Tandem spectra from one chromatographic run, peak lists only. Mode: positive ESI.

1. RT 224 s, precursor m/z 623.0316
269.924 5
287.936 5
289.932 8
290.917 5
291.928 4
311.937 4
329.948 5
331.944 15
333.939 4
351.951 10
353.947 5
373.957 5
393.964 25
395.960 5
413.970 16
415.966 14
455.982 21
457.979 7
475.990 25
477.985 38
540.004 100
541.006 10
558.014 34
623.031 92

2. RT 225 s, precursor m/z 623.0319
269.924 6
287.936 4
289.932 8
290.917 5
291.927 4
331.945 14
333.939 5
351.952 11
353.947 5
393.964 24
395.961 5
413.972 16
415.967 14
455.983 22
457.980 7
475.990 24
477.986 40
478.982 4
540.004 100
541.006 10
558.015 33
623.032 90

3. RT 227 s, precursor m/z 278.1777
91.028 25
105.045 51
115.030 12
117.046 53
118.049 5
129.047 18
141.048 5
155.065 46
178.058 27
179.066 35
190.059 5
191.067 100
192.074 22
193.083 14
203.069 24
204.076 38
205.084 57
206.087 6
207.101 7
217.085 10
218.093 68
219.095 7
231.102 6
233.118 90
234.123 9
278.177 47

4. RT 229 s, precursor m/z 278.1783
84.053 6
91.027 48
103.029 6
105.045 57
115.030 13
117.046 66
118.049 5
129.047 23
141.048 9
153.049 5
155.065 39
178.059 31
179.067 38
190.060 7
191.068 100
192.074 25
193.083 14
203.069 35
204.076 33
205.084 55
206.088 8
217.085 12
218.093 70
219.097 9
231.101 5
233.118 64
234.121 8
278.178 28

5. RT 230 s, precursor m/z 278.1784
84.053 7
91.028 45
103.029 5
105.045 58
115.030 13
117.046 68
129.047 25
141.048 11
153.050 4
155.065 38
178.059 29
179.067 35
180.070 5
190.060 7
191.068 100
192.074 25
193.083 16
203.069 36
204.076 34
205.084 54
206.087 7
217.086 13
218.093 67
219.096 10
231.103 5
233.118 62
234.121 9
278.178 25

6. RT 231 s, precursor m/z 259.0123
98.949 28
110.046 7
112.966 6
116.962 17
118.984 4
124.995 5
130.979 100
134.972 4
148.991 51
155.007 9
166.956 7
167.004 16
177.012 7
184.972 6
197.108 6

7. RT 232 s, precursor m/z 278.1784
84.054 8
91.028 57
103.029 7
105.045 68
115.030 14
117.046 72
129.047 26
141.048 12
153.050 5
155.065 42
156.069 4
178.060 31
179.067 39
190.059 7
191.068 100
192.074 26
193.083 15
203.069 37
204.076 38
205.084 59
206.087 6
217.086 13
218.093 75
219.096 12
231.102 5
233.117 67
234.121 7
278.178 28

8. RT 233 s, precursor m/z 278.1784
84.053 8
91.028 51
103.028 5
105.045 66
106.048 6
115.030 16
117.046 73
128.039 5
129.046 22
141.049 7
153.050 5
155.065 35
178.059 38
179.067 34
190.060 6
191.067 100
192.073 23
193.083 21
203.068 29
204.076 29
205.084 55
206.088 5
217.086 13
218.093 63
219.096 10
231.102 5
233.117 62
278.178 25

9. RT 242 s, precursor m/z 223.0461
98.950 4
118.976 7
130.979 5
132.992 6
136.986 5
151.005 5
169.015 18
170.993 5
189.004 6
190.984 62
191.986 10
196.960 6
207.016 57
208.017 6
208.996 100
209.995 9
210.992 7

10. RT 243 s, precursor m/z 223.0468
73.018 9
148.990 4
151.002 6
164.964 4
169.015 13
180.963 5
190.983 63
191.984 9
196.957 4
207.016 50
208.017 6
208.995 100
209.995 11
210.993 15
214.970 4

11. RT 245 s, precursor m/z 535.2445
86.069 3
120.058 3
129.081 3
136.051 3
184.191 4
396.691 3
442.227 3
444.083 4
490.722 3
498.227 3
503.238 3
504.226 9
504.726 4
505.724 3
512.737 7
513.234 11
513.734 8
517.233 3
517.730 4
520.242 8
520.745 3
521.245 8
521.743 5
526.240 16
526.735 14
527.243 4
528.241 4
535.243 100

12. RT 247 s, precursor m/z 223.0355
98.951 41
118.978 24
130.979 49
148.991 37
149.075 30
167.003 49
167.968 24
177.072 48
190.982 56
192.978 27
195.085 31
207.015 87
208.993 100

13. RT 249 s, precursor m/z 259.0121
98.950 31
112.968 21
116.962 16
130.979 89
134.975 9
141.000 6
148.991 100
166.959 5
167.003 46

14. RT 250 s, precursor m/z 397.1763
112.965 3
130.979 7
148.994 2
167.004 2
303.104 2
311.138 5
397.176 100

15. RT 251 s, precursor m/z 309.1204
91.027 5
121.007 5
130.979 16
148.990 6
309.120 100

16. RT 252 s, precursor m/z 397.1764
110.047 4
115.938 4
129.080 4
130.979 10
148.991 13
167.003 5
205.017 4
230.136 5
397.176 100

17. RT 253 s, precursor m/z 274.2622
70.036 6
88.049 13
102.067 4
105.045 2
106.061 14
112.969 2
117.046 2
130.978 3
148.991 2
169.962 2
203.067 3
211.126 2
212.222 3
230.232 2
256.249 19
257.256 2
274.261 100

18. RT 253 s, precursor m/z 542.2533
129.079 6
130.980 7
143.096 5
296.247 4
404.485 4
461.208 4
477.733 5
484.732 5
502.233 4
504.739 5
511.234 7
511.729 10
512.726 4
519.242 7
520.239 13
520.739 7
524.255 5
527.744 4
528.255 4
528.756 12
533.248 21
533.748 18
534.247 6
534.741 5
542.253 100

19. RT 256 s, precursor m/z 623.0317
125.968 4
269.925 4
287.936 4
289.932 7
290.916 4
291.927 5
311.939 4
329.949 5
331.944 14
333.940 4
351.951 10
353.947 5
373.957 5
393.965 26
395.958 4
413.971 16
415.966 13
455.982 21
457.979 7
475.990 25
477.985 38
478.983 4
540.004 100
541.006 9
558.016 34
623.032 97

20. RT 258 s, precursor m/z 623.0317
125.969 4
269.925 5
287.936 5
289.932 9
290.915 6
291.927 5
311.938 4
329.950 5
331.945 13
333.940 5
349.956 4
351.952 11
353.948 6
373.957 5
393.964 27
395.960 5
413.971 16
415.967 14
455.983 21
457.979 7
475.990 26
477.986 38
540.004 100
541.006 10
558.015 34
623.032 86

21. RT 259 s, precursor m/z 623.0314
125.968 4
269.924 6
287.936 5
289.932 9
290.916 5
291.928 4
311.937 4
329.949 5
331.944 13
333.941 4
351.952 10
353.949 4
373.958 6
393.964 25
395.961 5
413.971 15
415.966 14
455.983 22
457.980 7
475.990 24
477.986 40
478.986 4
540.004 100
541.008 10
558.015 34
623.032 94

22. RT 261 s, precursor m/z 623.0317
125.968 5
269.925 5
287.936 5
289.931 9
290.917 5
291.927 5
329.949 5
331.945 14
333.940 4
351.952 9
353.947 6
373.956 5
393.964 26
413.970 17
415.967 14
455.984 22
457.979 7
475.989 24
477.985 40
540.004 100
541.005 11
558.015 35
623.031 93

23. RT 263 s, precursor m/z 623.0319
269.925 5
287.935 5
289.932 7
290.916 5
329.948 4
331.945 13
333.939 4
351.952 10
353.948 5
373.957 5
393.964 24
395.961 5
413.972 14
415.966 15
455.983 21
457.980 7
475.990 23
477.986 39
540.004 100
541.007 9
558.015 35
623.032 90

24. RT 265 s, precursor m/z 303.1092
83.987 5
105.045 12
109.040 5
121.079 4
133.044 37
148.993 10
151.053 23
161.076 15
179.088 100
180.093 5

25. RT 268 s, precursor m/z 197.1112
70.036 52
72.052 16
98.034 48
98.949 38
100.051 11
114.927 9
116.962 14
124.088 33
125.048 8
130.980 9
137.049 9
141.119 5
142.931 7
150.948 6
153.043 20
154.054 100
155.056 11
169.115 20
195.095 6
197.111 28

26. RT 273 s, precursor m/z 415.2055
91.028 4
107.061 11
119.062 100
120.065 13
135.058 13

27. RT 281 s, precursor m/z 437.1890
130.980 6
285.085 5
303.110 15
437.186 100

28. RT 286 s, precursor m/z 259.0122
98.948 16
112.968 13
116.962 20
118.978 5
130.979 100
148.991 70
167.004 28
184.970 5

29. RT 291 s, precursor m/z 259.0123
98.950 28
112.967 10
130.979 100
132.935 5
134.975 16
148.991 73
149.993 6
166.961 6
167.004 54
184.966 7

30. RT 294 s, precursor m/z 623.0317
269.924 6
287.935 4
289.932 8
290.916 4
291.928 5
329.949 5
331.944 13
351.952 10
353.947 5
373.957 4
393.964 24
395.960 5
413.972 14
415.966 15
455.983 20
457.979 7
475.989 24
477.986 39
540.004 100
541.007 11
558.015 32
623.032 91

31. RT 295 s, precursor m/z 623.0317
125.968 4
287.936 5
289.931 7
290.917 5
291.928 5
329.948 5
331.944 15
333.940 5
349.956 4
351.951 9
353.947 5
373.957 5
393.963 25
395.960 4
413.971 15
415.966 13
455.983 24
457.980 7
475.989 25
477.986 39
540.004 100
541.006 10
558.015 32
623.032 92

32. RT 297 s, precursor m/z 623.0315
125.968 4
269.925 5
287.936 5
289.932 8
290.916 5
291.927 4
329.949 5
331.944 14
333.941 4
351.951 10
353.947 5
373.958 4
391.969 4
393.964 23
395.959 5
413.971 15
415.967 15
455.983 22
457.979 7
475.990 24
477.986 43
478.982 4
540.004 100
541.007 11
558.016 34
623.032 87

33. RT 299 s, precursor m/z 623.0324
125.968 5
269.926 5
287.937 6
289.932 9
290.916 5
291.927 4
311.936 4
329.949 6
331.945 14
333.940 5
351.952 9
353.947 5
373.957 5
393.965 26
395.961 5
413.971 16
415.967 14
455.983 22
457.980 6
475.991 25
477.985 39
478.984 4
540.004 100
541.007 10
558.016 33
623.031 91

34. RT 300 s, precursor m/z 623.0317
125.968 4
269.924 5
287.936 5
289.932 7
290.917 6
291.928 5
329.949 4
331.944 13
351.952 9
353.946 5
373.956 5
393.964 24
395.960 4
413.971 14
415.967 14
455.983 21
457.979 7
475.989 22
477.986 36
540.004 100
541.006 9
558.015 30
623.032 86

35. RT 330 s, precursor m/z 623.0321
269.925 5
274.921 4
287.936 5
289.932 8
290.916 6
291.928 4
311.937 5
331.944 13
333.940 4
351.952 10
353.948 5
373.957 5
393.964 26
395.961 4
413.972 14
415.967 12
455.983 19
457.979 7
475.990 24
477.986 38
478.987 4
540.005 100
541.008 10
558.016 31
623.032 87

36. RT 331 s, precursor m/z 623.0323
125.968 4
245.923 4
269.924 6
287.937 5
289.932 8
290.916 5
291.927 5
311.937 4
329.949 5
331.944 14
333.941 5
351.952 10
353.947 6
373.956 5
391.970 4
393.964 25
395.960 5
413.971 16
415.967 14
455.982 21
457.979 7
475.989 24
477.985 41
540.004 100
541.005 11
558.015 34
623.032 90

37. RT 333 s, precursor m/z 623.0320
125.969 5
269.925 5
287.936 6
289.931 8
290.916 5
291.926 4
329.950 5
331.944 13
333.939 5
349.955 4
351.952 11
353.947 5
373.958 5
393.964 25
395.959 4
413.970 15
415.966 14
455.983 20
457.978 7
475.990 25
477.985 40
478.981 4
540.004 100
541.007 9
558.015 31
623.031 95

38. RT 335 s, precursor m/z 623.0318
125.968 4
269.924 5
289.933 8
290.917 5
291.928 4
329.948 5
331.945 13
333.942 4
351.952 10
352.937 4
353.948 5
373.956 4
393.964 24
395.960 4
413.972 17
415.967 13
455.982 20
457.979 6
475.990 25
477.985 39
478.982 4
540.004 100
541.007 9
558.015 31
623.032 84

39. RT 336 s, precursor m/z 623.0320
125.968 4
269.925 5
287.937 5
289.932 8
290.916 5
291.927 4
329.949 5
331.944 13
333.941 4
351.953 8
353.949 5
373.957 4
393.964 25
413.971 16
415.967 13
455.984 21
457.979 6
475.990 22
477.986 38
540.004 100
541.006 10
558.015 32
623.032 92

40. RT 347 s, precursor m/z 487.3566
255.213 2
283.255 2
307.108 2
363.163 3
485.110 14
487.356 100

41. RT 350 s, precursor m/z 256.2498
88.049 15
116.082 7
130.978 6
256.250 100

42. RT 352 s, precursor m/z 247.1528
70.038 6
98.033 8
107.035 9
120.058 27
124.064 100
148.065 25
154.052 16
165.096 16
189.095 6

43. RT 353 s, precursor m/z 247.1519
70.035 5
107.037 6
120.057 19
124.064 100
125.069 5
148.065 27
154.053 15
172.093 7

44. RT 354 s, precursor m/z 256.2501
69.041 5
88.049 11
102.067 18
130.098 5
256.250 100

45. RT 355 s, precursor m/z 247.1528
83.034 5
98.036 5
120.058 9
124.064 100
148.065 20
154.053 10

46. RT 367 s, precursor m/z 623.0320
125.968 5
269.926 6
287.936 5
289.932 9
290.915 5
291.928 5
329.949 5
331.944 14
351.950 11
353.946 6
373.957 5
393.965 23
395.959 4
413.971 16
415.968 11
455.984 24
457.978 8
475.991 24
477.986 41
478.985 4
540.004 100
541.008 11
558.016 32
623.032 97

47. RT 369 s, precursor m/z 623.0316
269.925 5
287.936 6
289.932 9
290.917 5
291.928 5
311.939 4
329.949 5
331.945 16
333.941 4
351.953 12
353.946 5
373.957 5
393.964 25
395.959 5
413.972 16
415.967 15
455.983 20
457.979 6
475.990 25
477.985 42
478.989 4
540.004 100
541.006 10
558.016 33
623.032 94

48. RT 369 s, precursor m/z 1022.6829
86.069 21
199.166 17
201.109 12
227.160 30
229.102 11
326.236 17
328.178 34
338.224 41
356.236 26
441.266 54
442.273 15
451.313 25
469.321 36
470.326 11
526.362 13
554.354 19
564.400 26
582.411 38
583.414 14
584.361 11
667.443 13
681.495 14
685.448 100
686.451 49
687.461 13
909.596 19
1004.674 11
1022.684 97

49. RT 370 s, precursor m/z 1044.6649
800.476 2
1044.663 100

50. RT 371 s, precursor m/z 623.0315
125.969 4
269.925 5
287.936 5
289.933 8
290.916 6
291.927 5
311.936 4
329.950 4
331.944 12
351.953 11
353.947 4
373.957 5
393.964 26
395.958 4
413.971 16
415.967 13
455.984 20
457.978 6
475.990 22
477.986 39
540.004 100
541.005 11
558.015 30
623.032 96

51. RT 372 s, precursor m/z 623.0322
125.968 5
269.924 5
287.936 5
289.933 6
290.916 6
291.927 4
309.941 4
311.938 4
329.949 4
331.945 15
351.952 11
353.948 5
373.956 5
393.964 26
395.961 5
413.971 18
415.967 15
455.983 21
457.978 6
475.990 25
477.986 40
540.004 100
541.007 9
558.016 33
623.031 97

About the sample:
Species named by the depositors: Skin microbe isolates
Instrument: impact HD
Sample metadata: material: culture extract of skin isolate; medium: TSB; setting: human skin isolate; extract: SPE HLB, 100% MeOH elution
Study: Human Skin Microbiome Isolates
Tags: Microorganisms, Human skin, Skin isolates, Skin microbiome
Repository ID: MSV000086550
